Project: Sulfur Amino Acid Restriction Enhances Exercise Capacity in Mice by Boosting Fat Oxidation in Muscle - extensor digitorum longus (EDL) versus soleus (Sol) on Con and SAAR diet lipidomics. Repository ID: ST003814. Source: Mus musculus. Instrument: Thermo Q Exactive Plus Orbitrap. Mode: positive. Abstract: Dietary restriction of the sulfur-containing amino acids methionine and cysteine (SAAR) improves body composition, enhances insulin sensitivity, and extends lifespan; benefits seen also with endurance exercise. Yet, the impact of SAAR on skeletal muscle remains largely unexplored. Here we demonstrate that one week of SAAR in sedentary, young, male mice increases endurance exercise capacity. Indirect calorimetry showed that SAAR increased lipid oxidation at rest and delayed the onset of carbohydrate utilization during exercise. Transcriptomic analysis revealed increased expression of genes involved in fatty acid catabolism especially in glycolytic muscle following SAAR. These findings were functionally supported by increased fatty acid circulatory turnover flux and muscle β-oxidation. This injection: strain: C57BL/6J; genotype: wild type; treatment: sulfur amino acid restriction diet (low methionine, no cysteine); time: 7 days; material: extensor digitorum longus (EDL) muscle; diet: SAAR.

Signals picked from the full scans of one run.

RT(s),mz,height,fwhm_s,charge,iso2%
693,372.256,1.1e5,11,-,-
693,391.040,8.5e4,7,-,-
693,848.630,3.4e4,16,-,-
694,470.420,1.9e5,11,1,-
694,444.404,9.4e4,10,-,-
694,783.573,7.1e4,9,-,-
694,472.435,4.1e4,19,-,-
696,393.296,1.4e5,7,-,-
696,379.238,1.3e5,10,-,-
696,416.373,8.6e4,10,-,-
696,259.190,6.9e4,9,-,-
697,489.224,1.6e5,219,-,-
697,483.408,4.5e4,39,-,-
697,637.468,4.2e4,27,-,-
697,615.454,4.2e4,21,-,-
697,295.190,3.8e4,31,-,-
697,476.285,3.4e4,23,-,-
697,660.488,3.4e4,29,-,-
699,848.735,4.2e4,14,-,-
699,332.292,3.8e4,13,-,-
699,480.425,3.7e4,11,-,-
699,784.778,3.6e4,20,-,-
699,763.562,3.2e4,10,-,-
699,781.572,3.0e4,13,-,-
700,338.186,1.3e5,9,-,-
700,518.369,4.6e4,43,-,-
700,374.326,4.5e4,9,-,-
700,439.382,4.0e4,20,-,-
700,732.546,4.0e4,14,-,-
700,418.244,3.8e4,14,-,-
700,566.347,3.3e4,10,-,-
700,548.337,3.1e4,11,-,-
702,447.404,8.7e4,10,-,-
702,469.386,4.2e4,7,-,-
702,708.029,3.8e4,10,-,-
702,402.248,3.6e4,14,-,-
702,283.115,3.5e4,36,-,-
703,464.431,3.0e5,11,1,-
703,773.696,4.3e4,23,-,-
703,659.481,4.0e4,82,-,-
